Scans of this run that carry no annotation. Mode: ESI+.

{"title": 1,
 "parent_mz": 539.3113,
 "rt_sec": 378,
 "Mz": [86.102, 104.110, 123.047, 140.070, 146.984, 148.005, 161.061, 164.994, 184.074, 238.183, 240.101, 285.121, 337.273, 338.274, 359.253, 363.255, 395.485, 480.485, 481.237, 483.246, 484.205, 484.243, 485.263, 502.255, 503.272, 520.260, 536.189, 537.326],
 "int": [9, 14, 3, 2, 79, 4, 2, 4, 22, 2, 8, 2, 34, 3, 10, 2, 2, 3, 5, 100, 3, 8, 2, 5, 3, 4, 2, 3]}

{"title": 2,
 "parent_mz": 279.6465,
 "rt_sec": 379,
 "Mz": [86.102, 104.109, 112.994, 118.925, 125.003, 136.934, 140.925, 149.015, 154.946, 162.946, 166.066, 172.955, 180.957, 181.026, 184.074, 185.077, 190.964, 192.961, 194.957, 198.968, 210.969, 216.979, 228.978, 229.975, 240.069, 240.100, 246.991, 258.049],
 "int": [12, 12, 11, 8, 29, 23, 8, 9, 12, 8, 5, 38, 5, 20, 100, 7, 66, 9, 9, 15, 7, 17, 41, 6, 7, 22, 9, 8]}

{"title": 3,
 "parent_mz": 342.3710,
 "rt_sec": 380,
 "Mz": [111.080, 125.004, 129.104, 132.086, 136.093, 161.131, 184.207, 185.212, 186.224, 187.224, 190.964, 202.218, 228.982, 229.075, 246.921, 306.929, 310.947, 319.197, 333.174, 342.371],
 "int": [3, 7, 3, 3, 3, 3, 21, 5, 43, 12, 10, 32, 4, 4, 4, 3, 4, 4, 3, 100]}

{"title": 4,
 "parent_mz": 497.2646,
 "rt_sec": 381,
 "Mz": [104.110, 120.970, 146.002, 164.010, 184.074, 195.003, 337.272, 338.276, 359.252, 377.263, 439.220, 455.188, 457.230, 458.238, 464.282, 473.195, 474.197, 494.316],
 "int": [4, 3, 3, 2, 12, 4, 21, 3, 2, 2, 14, 5, 100, 5, 2, 51, 11, 2]}

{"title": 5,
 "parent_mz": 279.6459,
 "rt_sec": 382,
 "Mz": [95.091, 104.111, 112.995, 125.003, 131.004, 136.934, 139.035, 149.015, 154.943, 162.947, 163.017, 166.064, 167.027, 172.955, 180.959, 181.029, 184.074, 185.078, 190.965, 192.959, 198.970, 210.970, 216.979, 217.987, 228.979, 240.098, 246.988, 258.041],
 "int": [5, 40, 9, 15, 11, 10, 4, 12, 7, 5, 7, 4, 5, 10, 9, 4, 100, 5, 20, 7, 12, 8, 31, 4, 18, 8, 8, 6]}

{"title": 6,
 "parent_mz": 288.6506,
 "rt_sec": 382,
 "Mz": [86.102, 93.075, 95.090, 104.113, 125.003, 143.004, 144.995, 155.002, 163.019, 181.029, 184.074, 185.079, 188.927, 190.967, 214.942, 232.954, 237.991, 238.079, 239.999, 240.104, 240.953, 252.951, 256.003, 256.100, 272.992, 274.013, 274.967, 276.016],
 "int": [22, 11, 17, 15, 17, 9, 9, 11, 10, 13, 100, 11, 10, 11, 31, 15, 10, 8, 9, 14, 9, 12, 56, 9, 11, 22, 7, 11]}

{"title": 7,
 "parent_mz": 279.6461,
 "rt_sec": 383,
 "Mz": [86.101, 95.089, 98.988, 104.111, 112.995, 125.002, 131.005, 136.934, 149.014, 154.944, 162.949, 163.016, 167.023, 172.955, 180.958, 181.027, 184.075, 185.077, 190.964, 192.958, 198.967, 210.967, 216.979, 228.979, 240.099, 244.024, 246.988, 258.042],
 "int": [7, 5, 3, 44, 14, 16, 14, 7, 20, 4, 9, 5, 7, 9, 7, 4, 100, 6, 23, 4, 10, 7, 34, 20, 5, 4, 5, 5]}

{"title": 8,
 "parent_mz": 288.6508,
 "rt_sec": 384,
 "Mz": [86.100, 102.097, 104.108, 125.004, 136.931, 162.945, 163.016, 167.004, 172.953, 181.027, 184.075, 185.075, 199.941, 206.925, 214.939, 216.980, 223.998, 224.099, 228.980, 237.990, 240.101, 256.005, 256.090, 258.014, 258.042, 270.970, 272.998, 274.012],
 "int": [11, 8, 25, 20, 8, 7, 8, 10, 6, 13, 100, 12, 7, 11, 18, 26, 7, 7, 10, 9, 15, 37, 13, 10, 8, 6, 8, 11]}

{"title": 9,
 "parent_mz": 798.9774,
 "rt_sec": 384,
 "Mz": [86.103, 87.104, 104.111, 105.113, 184.076, 261.179, 331.670, 483.248, 484.252, 502.323, 520.335, 521.338, 531.277, 539.314, 542.260, 542.319, 543.328, 544.276, 544.334, 545.345, 566.323, 567.326, 567.378, 568.329, 576.271, 590.326, 649.210, 798.979],
 "int": [3, 3, 100, 10, 10, 4, 3, 9, 8, 6, 60, 26, 3, 3, 7, 87, 19, 3, 9, 4, 11, 6, 4, 9, 4, 5, 3, 5]}

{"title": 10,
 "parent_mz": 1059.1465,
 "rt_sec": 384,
 "Mz": [104.111, 140.068, 508.381, 520.249, 520.341, 521.294, 521.348, 522.336, 535.364, 542.251, 542.323, 543.266, 543.323, 544.272, 544.333, 545.343, 566.328, 567.325, 568.345, 569.333, 571.263, 582.272, 590.327, 591.308, 623.446, 848.422, 1016.068, 1057.611],
 "int": [29, 3, 3, 3, 46, 3, 16, 4, 3, 3, 100, 3, 28, 3, 21, 9, 12, 3, 13, 3, 3, 3, 6, 3, 5, 3, 3, 5]}

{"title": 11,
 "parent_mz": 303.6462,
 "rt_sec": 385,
 "Mz": [86.101, 91.063, 104.111, 107.087, 112.996, 118.082, 121.103, 125.005, 131.005, 149.015, 154.943, 162.952, 167.024, 172.953, 181.019, 184.074, 190.964, 192.959, 198.970, 209.048, 210.967, 216.981, 224.102, 228.979, 240.099, 244.026, 246.991, 258.042],
 "int": [8, 6, 30, 5, 6, 5, 5, 16, 5, 7, 6, 6, 10, 9, 5, 100, 12, 11, 7, 5, 11, 19, 6, 20, 8, 5, 4, 4]}

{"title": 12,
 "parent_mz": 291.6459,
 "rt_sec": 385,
 "Mz": [104.112, 105.114, 112.989, 125.004, 131.003, 133.104, 136.936, 143.092, 149.015, 162.946, 163.022, 166.067, 172.951, 180.956, 181.031, 184.074, 185.078, 190.967, 192.959, 194.009, 198.970, 210.969, 216.937, 216.980, 228.980, 234.987, 246.992, 256.011],
 "int": [35, 10, 11, 17, 7, 8, 6, 6, 8, 17, 13, 7, 13, 7, 15, 100, 7, 26, 11, 6, 8, 13, 7, 55, 40, 7, 14, 6]}

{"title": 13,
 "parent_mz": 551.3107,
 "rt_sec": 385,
 "Mz": [104.111, 105.113, 184.074, 199.026, 240.096, 313.265, 319.194, 324.035, 343.180, 438.259, 468.253, 473.161, 473.200, 475.205, 483.245, 492.215, 497.198, 499.224, 502.234, 502.318, 505.232, 506.236, 507.247, 520.326, 526.272, 526.310, 527.333, 549.262],
 "int": [100, 6, 40, 5, 7, 10, 5, 4, 6, 5, 5, 4, 17, 6, 8, 5, 6, 4, 8, 12, 8, 9, 11, 10, 6, 5, 5, 5]}

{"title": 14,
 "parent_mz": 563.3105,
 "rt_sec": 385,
 "Mz": [81.076, 99.053, 104.111, 105.112, 146.986, 163.154, 184.074, 204.144, 240.097, 247.110, 302.076, 313.272, 337.270, 367.336, 368.423, 473.195, 474.190, 483.256, 502.322, 503.180, 504.189, 507.245, 508.252, 520.335, 521.194, 526.285, 558.279, 561.369],
 "int": [3, 4, 100, 3, 8, 4, 14, 3, 4, 3, 3, 6, 4, 4, 3, 12, 3, 4, 4, 3, 4, 92, 8, 5, 7, 6, 4, 5]}

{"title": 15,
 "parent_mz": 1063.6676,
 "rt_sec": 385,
 "Mz": [104.111, 105.114, 184.071, 205.123, 254.050, 313.271, 338.278, 433.308, 484.267, 520.225, 520.338, 521.345, 527.303, 542.320, 543.327, 544.342, 545.338, 546.373, 547.363, 566.329, 567.316, 568.328, 590.321, 598.112, 958.526, 1023.210, 1061.654, 1063.676],
 "int": [80, 6, 23, 5, 6, 14, 6, 6, 10, 6, 79, 44, 8, 100, 48, 22, 8, 6, 8, 8, 6, 10, 6, 6, 7, 6, 23, 22]}

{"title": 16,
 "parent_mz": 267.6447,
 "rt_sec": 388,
 "Mz": [86.101, 97.106, 104.111, 109.107, 118.923, 125.003, 131.000, 136.933, 149.013, 149.939, 151.014, 154.944, 162.952, 163.024, 172.956, 180.957, 181.028, 184.074, 185.078, 190.962, 198.970, 210.971, 216.979, 228.977, 240.098, 241.117, 246.992, 255.000],
 "int": [3, 3, 33, 3, 5, 32, 4, 7, 9, 3, 4, 6, 6, 3, 12, 4, 10, 100, 4, 34, 13, 5, 21, 6, 18, 4, 4, 3]}

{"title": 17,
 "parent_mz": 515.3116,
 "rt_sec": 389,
 "Mz": [86.102, 104.111, 146.984, 164.994, 184.075, 240.099, 313.272, 314.274, 335.253, 359.174, 459.245, 460.252, 478.253, 515.312],
 "int": [4, 12, 61, 3, 8, 16, 63, 7, 3, 3, 100, 7, 2, 5]}

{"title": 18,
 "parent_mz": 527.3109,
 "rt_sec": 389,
 "Mz": [86.102, 104.112, 146.985, 155.013, 184.074, 195.005, 216.069, 240.097, 302.078, 313.273, 314.274, 337.273, 338.272, 341.307, 385.266, 387.292, 388.289, 439.222, 469.269, 470.266, 471.249, 473.184, 478.265, 478.334, 483.257, 502.323, 518.324, 527.317],
 "int": [14, 98, 28, 20, 100, 11, 11, 56, 9, 25, 11, 64, 14, 10, 16, 61, 15, 9, 37, 11, 44, 10, 13, 9, 14, 13, 19, 21]}

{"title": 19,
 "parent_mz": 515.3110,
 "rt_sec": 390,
 "Mz": [86.103, 104.111, 146.984, 164.994, 184.074, 239.235, 240.097, 257.246, 313.272, 314.276, 449.195, 459.246, 460.247, 467.210],
 "int": [6, 11, 72, 3, 11, 3, 6, 3, 70, 5, 2, 100, 9, 2]}

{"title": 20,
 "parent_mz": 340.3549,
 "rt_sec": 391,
 "Mz": [142.079, 143.062, 153.053, 174.989, 177.088, 184.209, 185.117, 186.221, 190.964, 195.967, 200.204, 201.205, 210.967, 211.044, 211.098, 228.980, 240.003, 246.990, 265.127, 266.971, 269.110, 278.918, 295.198, 313.203, 319.853, 326.888, 340.356],
 "int": [7, 4, 3, 3, 4, 10, 4, 33, 16, 4, 25, 14, 5, 5, 4, 8, 7, 7, 5, 3, 5, 3, 3, 6, 4, 4, 100]}

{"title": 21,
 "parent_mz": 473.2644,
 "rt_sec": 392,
 "Mz": [120.970, 145.999, 164.010, 195.005, 308.945, 313.272, 314.275, 353.261, 364.969, 415.220, 433.231, 434.232, 449.197, 450.203, 467.206, 468.211],
 "int": [3, 3, 2, 4, 5, 23, 3, 2, 4, 15, 100, 5, 11, 3, 8, 2]}

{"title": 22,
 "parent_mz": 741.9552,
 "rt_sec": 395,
 "Mz": [104.113, 105.114, 184.073, 478.318, 496.336, 497.341, 497.418, 518.319, 519.321],
 "int": [37, 5, 14, 3, 100, 31, 3, 13, 6]}

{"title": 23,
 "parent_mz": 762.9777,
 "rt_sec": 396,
 "Mz": [104.111, 105.113, 184.075, 459.244, 460.248, 478.328, 496.337, 497.340, 510.354, 515.311, 515.812, 516.315, 518.319, 519.321, 520.319, 762.978],
 "int": [77, 4, 3, 13, 3, 4, 21, 6, 3, 26, 11, 2, 100, 22, 3, 81]}

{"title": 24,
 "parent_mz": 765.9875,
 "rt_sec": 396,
 "Mz": [104.111, 105.114, 184.076, 459.245, 460.247, 478.326, 496.337, 497.340, 515.312, 515.815, 518.319, 519.322, 520.325, 762.975, 763.483, 763.989, 764.487],
 "int": [45, 3, 3, 11, 3, 3, 21, 6, 10, 6, 100, 24, 4, 17, 19, 8, 3]}

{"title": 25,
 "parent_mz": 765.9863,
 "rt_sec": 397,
 "Mz": [104.111, 184.077, 459.244, 460.252, 478.328, 496.339, 497.344, 515.310, 515.810, 518.318, 519.323, 520.323, 522.353, 544.332, 762.973, 763.463, 763.493, 763.982],
 "int": [44, 6, 7, 2, 3, 36, 10, 3, 2, 100, 19, 5, 6, 2, 4, 4, 4, 4]}

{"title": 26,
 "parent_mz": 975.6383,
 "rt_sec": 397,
 "Mz": [104.111, 184.074, 339.283, 459.244, 478.331, 496.337, 497.340, 498.339, 518.320, 519.323, 522.350],
 "int": [16, 7, 3, 3, 3, 100, 23, 3, 25, 8, 6]}

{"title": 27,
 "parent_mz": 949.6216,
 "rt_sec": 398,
 "Mz": [104.110, 184.074, 454.295, 478.330, 496.338, 497.341, 498.348, 518.317, 519.326],
 "int": [16, 12, 2, 4, 100, 30, 7, 21, 4]}

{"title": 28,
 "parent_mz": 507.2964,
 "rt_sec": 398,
 "Mz": [98.989, 104.111, 123.119, 135.117, 147.122, 155.012, 173.023, 184.075, 185.078, 229.051, 240.098, 241.124, 263.238, 313.266, 337.271, 338.273, 339.284, 340.292, 459.249, 460.250, 475.213, 476.217, 478.326, 479.330, 493.220, 496.338, 497.338, 498.352],
 "int": [3, 43, 6, 3, 4, 10, 3, 69, 7, 3, 4, 3, 5, 7, 100, 16, 13, 3, 16, 5, 7, 7, 9, 4, 3, 29, 12, 4]}

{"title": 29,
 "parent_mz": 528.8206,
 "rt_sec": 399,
 "Mz": [86.101, 104.111, 146.984, 176.992, 184.075, 185.078, 195.003, 240.099, 269.045, 313.270, 337.270, 339.286, 340.292, 341.302, 439.218, 459.239, 460.244, 475.214, 476.210, 478.333, 479.318, 485.259, 496.340, 497.342, 501.224, 504.274, 513.255, 518.327],
 "int": [13, 100, 11, 11, 43, 5, 18, 26, 5, 15, 18, 22, 8, 6, 8, 16, 4, 9, 4, 18, 4, 13, 9, 5, 4, 5, 4, 10]}

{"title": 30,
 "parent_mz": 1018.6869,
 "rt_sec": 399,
 "Mz": [104.112, 105.111, 184.074, 185.080, 337.272, 459.246, 460.256, 478.333, 496.339, 497.342, 498.341, 510.350, 518.319, 519.324, 520.340, 521.348, 522.352, 523.356, 524.372, 542.318, 544.334, 1014.653, 1015.666, 1018.692],
 "int": [30, 2, 76, 3, 3, 10, 2, 3, 100, 32, 4, 3, 46, 22, 8, 3, 56, 16, 2, 2, 13, 5, 4, 8]}

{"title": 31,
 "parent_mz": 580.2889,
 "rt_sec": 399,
 "Mz": [104.111, 130.049, 162.026, 162.934, 175.089, 179.060, 180.953, 184.073, 192.035, 198.966, 203.075, 209.059, 216.978, 254.992, 258.985, 273.008, 286.034, 437.203, 449.191, 467.203, 473.180, 475.177, 475.220, 478.252, 479.259, 497.346, 534.271, 580.293],
 "int": [100, 11, 11, 10, 31, 9, 12, 49, 9, 10, 11, 16, 37, 9, 9, 14, 9, 11, 13, 13, 10, 10, 16, 32, 10, 10, 13, 18]}

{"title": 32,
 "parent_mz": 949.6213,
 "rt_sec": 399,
 "Mz": [104.110, 124.019, 184.074, 350.976, 422.288, 459.172, 459.249, 462.312, 478.362, 482.307, 485.252, 496.277, 496.338, 497.247, 497.345, 498.339, 518.319, 519.318, 522.347, 544.335, 591.353, 599.378, 615.172, 933.582],
 "int": [19, 3, 22, 2, 2, 4, 3, 2, 2, 3, 3, 6, 100, 3, 27, 7, 33, 9, 3, 4, 3, 3, 2, 2]}

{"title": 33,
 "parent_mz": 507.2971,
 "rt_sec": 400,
 "Mz": [104.111, 173.024, 184.073, 185.073, 195.003, 228.984, 246.990, 258.111, 313.272, 337.272, 338.274, 339.216, 339.290, 340.294, 457.199, 459.247, 461.249, 475.211, 476.216, 476.769, 477.215, 478.324, 479.321, 485.770, 493.219, 496.337, 497.337, 504.307],
 "int": [49, 5, 71, 8, 6, 5, 7, 6, 6, 56, 19, 4, 13, 4, 13, 4, 9, 100, 27, 4, 5, 12, 7, 5, 13, 61, 13, 4]}

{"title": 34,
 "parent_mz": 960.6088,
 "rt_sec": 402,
 "Mz": [339.287, 340.292, 419.253, 462.296, 463.300, 480.306, 481.310, 482.312],
 "int": [33, 7, 3, 19, 4, 100, 27, 5]}

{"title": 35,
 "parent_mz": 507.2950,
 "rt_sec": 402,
 "Mz": [104.111, 105.114, 123.121, 155.012, 184.074, 195.003, 228.978, 246.986, 271.980, 313.281, 337.273, 338.277, 339.286, 340.284, 341.296, 419.186, 457.205, 461.247, 475.211, 476.213, 477.217, 478.327, 491.182, 493.221, 496.337, 497.345, 504.291, 504.343],
 "int": [57, 4, 4, 11, 74, 6, 5, 7, 5, 6, 57, 10, 33, 5, 5, 5, 4, 15, 100, 22, 4, 12, 5, 13, 60, 12, 6, 4]}

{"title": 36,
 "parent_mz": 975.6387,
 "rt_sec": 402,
 "Mz": [104.112, 184.075, 339.286, 462.295, 478.324, 480.308, 481.310, 496.337, 497.341, 498.345, 502.291, 522.353],
 "int": [3, 6, 4, 3, 2, 12, 4, 100, 27, 4, 5, 3]}

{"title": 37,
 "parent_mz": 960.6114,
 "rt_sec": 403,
 "Mz": [104.112, 184.075, 339.288, 340.291, 419.259, 438.296, 462.296, 463.304, 480.307, 481.310, 482.315, 496.336, 502.286, 504.342, 518.322, 522.355, 523.357, 524.362, 544.339],
 "int": [5, 10, 26, 7, 3, 3, 14, 4, 78, 21, 4, 3, 2, 2, 2, 100, 30, 4, 3]}

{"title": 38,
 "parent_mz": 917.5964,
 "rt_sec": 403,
 "Mz": [104.113, 184.076, 216.063, 265.249, 266.284, 284.296, 339.287, 340.291, 419.252, 420.289, 438.297, 439.302, 462.297, 463.299, 480.307, 481.311, 482.317, 522.352, 544.339, 545.345],
 "int": [4, 3, 4, 2, 4, 4, 46, 11, 4, 3, 46, 10, 20, 5, 100, 26, 5, 7, 11, 3]}

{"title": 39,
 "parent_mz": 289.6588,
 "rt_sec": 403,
 "Mz": [95.089, 102.096, 104.111, 112.016, 125.003, 131.007, 149.016, 154.944, 162.945, 168.027, 172.955, 184.075, 185.077, 188.925, 190.965, 214.944, 216.978, 226.941, 228.978, 231.951, 237.990, 240.102, 240.959, 246.987, 254.996, 255.999, 258.036, 274.015],
 "int": [8, 15, 40, 12, 12, 18, 13, 14, 12, 9, 13, 100, 21, 21, 35, 16, 21, 17, 22, 11, 10, 16, 10, 9, 18, 14, 8, 13]}

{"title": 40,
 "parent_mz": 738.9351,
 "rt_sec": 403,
 "Mz": [104.111, 105.109, 184.072, 247.086, 281.155, 339.306, 409.249, 423.201, 438.296, 439.295, 459.245, 460.272, 475.205, 480.317, 483.301, 496.334, 497.336, 504.358, 518.317, 522.354, 523.352, 524.351, 544.333, 545.344, 546.332, 580.204, 593.161, 611.206],
 "int": [9, 3, 18, 3, 3, 3, 3, 3, 10, 3, 6, 5, 3, 3, 3, 9, 4, 3, 4, 100, 29, 5, 15, 6, 3, 4, 3, 3]}

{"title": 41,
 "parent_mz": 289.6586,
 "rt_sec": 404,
 "Mz": [95.090, 102.096, 104.111, 112.994, 116.991, 125.003, 136.930, 149.012, 162.948, 167.024, 181.026, 184.075, 185.080, 188.923, 198.967, 214.942, 216.979, 228.979, 232.951, 236.985, 237.992, 240.100, 244.026, 256.002, 258.011, 270.966, 272.990, 274.016],
 "int": [7, 10, 56, 9, 12, 26, 8, 13, 8, 10, 12, 100, 8, 9, 9, 19, 37, 21, 13, 7, 10, 11, 9, 33, 9, 9, 10, 15]}

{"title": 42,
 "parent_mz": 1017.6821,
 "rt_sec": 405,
 "Mz": [104.110, 184.075, 478.328, 496.338, 497.340, 498.350, 504.343, 522.354, 523.357, 524.365, 536.369, 544.337, 545.344, 599.437, 1017.685],
 "int": [19, 17, 3, 80, 22, 2, 3, 100, 28, 5, 2, 16, 5, 3, 27]}

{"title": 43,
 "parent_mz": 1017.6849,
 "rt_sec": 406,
 "Mz": [104.111, 184.074, 185.075, 339.295, 341.278, 478.330, 480.343, 485.261, 496.340, 497.342, 498.353, 499.345, 501.356, 502.321, 504.331, 510.345, 518.314, 519.321, 520.342, 522.353, 523.357, 524.363, 544.339, 545.338, 546.336, 625.455, 1017.692],
 "int": [34, 16, 4, 2, 2, 3, 4, 3, 77, 18, 4, 3, 2, 3, 2, 6, 8, 4, 2, 100, 31, 9, 23, 11, 2, 4, 22]}

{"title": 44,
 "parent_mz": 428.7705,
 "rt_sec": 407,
 "Mz": [86.103, 104.111, 109.108, 131.002, 167.026, 167.048, 184.075, 224.103, 228.976, 240.103, 246.990, 251.153, 254.991, 255.997, 279.236, 281.153, 296.055, 314.069, 321.206, 335.193, 336.201, 339.179, 339.220, 340.228, 353.200, 354.201, 357.227, 395.251],
 "int": [9, 67, 8, 8, 7, 9, 100, 16, 20, 57, 7, 7, 20, 12, 8, 25, 21, 9, 13, 20, 7, 7, 37, 9, 33, 13, 19, 7]}

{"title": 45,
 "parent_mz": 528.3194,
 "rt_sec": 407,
 "Mz": [104.112, 109.107, 132.104, 142.028, 146.985, 155.013, 173.024, 181.083, 184.077, 185.075, 189.169, 190.985, 195.005, 233.080, 313.267, 337.275, 340.296, 342.296, 358.318, 389.303, 390.318, 405.206, 437.197, 459.249, 473.260, 478.319, 522.360, 525.361],
 "int": [100, 10, 8, 12, 7, 9, 14, 7, 34, 15, 6, 7, 14, 8, 13, 7, 20, 7, 7, 43, 7, 7, 9, 10, 16, 18, 8, 9]}

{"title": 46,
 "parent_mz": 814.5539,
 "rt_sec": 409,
 "Mz": [86.099, 104.112, 105.112, 182.089, 184.075, 331.850, 459.202, 459.245, 460.250, 461.256, 475.216, 485.264, 486.257, 514.775, 518.320, 519.250, 519.322, 520.334, 522.358, 523.346, 544.334, 545.341, 656.721],
 "int": [2, 31, 3, 2, 25, 2, 2, 29, 10, 5, 3, 8, 3, 2, 100, 3, 23, 3, 3, 2, 25, 5, 2]}

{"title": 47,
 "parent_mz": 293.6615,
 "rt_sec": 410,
 "Mz": [98.983, 104.111, 105.077, 122.110, 125.004, 126.013, 136.933, 137.057, 148.119, 149.135, 154.942, 172.915, 172.955, 174.008, 181.122, 184.072, 190.966, 192.957, 208.978, 210.970, 216.973, 220.031, 228.977, 237.087, 240.107, 245.092, 246.987, 256.003],
 "int": [5, 6, 6, 5, 15, 5, 24, 4, 6, 5, 7, 4, 18, 4, 5, 23, 100, 10, 5, 14, 11, 5, 43, 5, 12, 5, 22, 8]}

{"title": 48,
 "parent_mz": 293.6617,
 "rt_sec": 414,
 "Mz": [86.101, 95.090, 102.930, 104.110, 109.104, 112.994, 125.003, 131.006, 136.937, 149.013, 154.945, 162.948, 167.025, 172.934, 172.955, 184.073, 185.081, 190.964, 192.965, 198.969, 210.966, 216.977, 228.951, 228.976, 240.100, 246.986, 254.998, 258.037],
 "int": [6, 6, 4, 39, 5, 6, 16, 11, 8, 15, 6, 5, 6, 4, 8, 100, 4, 18, 3, 9, 4, 26, 5, 27, 13, 15, 6, 5]}

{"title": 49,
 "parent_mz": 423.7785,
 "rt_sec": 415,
 "Mz": [97.106, 104.111, 109.108, 120.086, 153.062, 165.092, 166.088, 184.074, 185.078, 237.124, 240.102, 275.152, 293.169, 296.058, 310.207, 311.264, 314.062, 319.195, 327.220, 335.192, 337.205, 338.207, 341.298, 355.216, 356.223, 357.258, 359.201, 421.295],
 "int": [7, 13, 14, 14, 7, 7, 13, 81, 11, 6, 23, 10, 9, 11, 11, 13, 13, 8, 8, 13, 46, 9, 7, 100, 24, 8, 8, 6]}

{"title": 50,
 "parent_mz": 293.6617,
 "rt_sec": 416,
 "Mz": [86.102, 95.090, 104.110, 105.110, 112.994, 125.003, 131.003, 136.933, 149.014, 154.941, 162.951, 163.014, 172.951, 180.961, 184.075, 185.075, 190.963, 198.969, 210.973, 216.981, 217.985, 224.105, 228.978, 234.985, 240.102, 254.992, 258.040, 272.999],
 "int": [6, 7, 37, 5, 11, 14, 9, 5, 16, 8, 6, 5, 14, 8, 100, 7, 25, 8, 5, 34, 5, 7, 34, 6, 11, 8, 9, 7]}

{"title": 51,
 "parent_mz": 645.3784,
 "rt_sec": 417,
 "Mz": [97.036, 104.116, 106.072, 119.091, 122.065, 140.073, 152.075, 170.084, 188.092, 189.084, 206.105, 211.123, 220.037, 250.044, 251.055, 294.076, 341.302, 342.310, 343.215, 344.258, 349.233, 465.243, 542.317, 543.316, 554.247, 560.334, 561.328, 572.337],
 "int": [3, 5, 5, 3, 9, 11, 26, 8, 56, 4, 16, 4, 20, 3, 4, 13, 100, 19, 4, 8, 4, 4, 19, 5, 3, 34, 4, 3]}

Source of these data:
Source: Mus musculus
Mass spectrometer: maXis 4G
Preparation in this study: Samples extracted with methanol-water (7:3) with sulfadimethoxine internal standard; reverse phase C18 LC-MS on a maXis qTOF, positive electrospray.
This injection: material: ileum; extract: methanol-water (7:3); treatment: PLT bile acid gavage
Study: Bile acids gavage experiment
Keywords: bile acids, mice
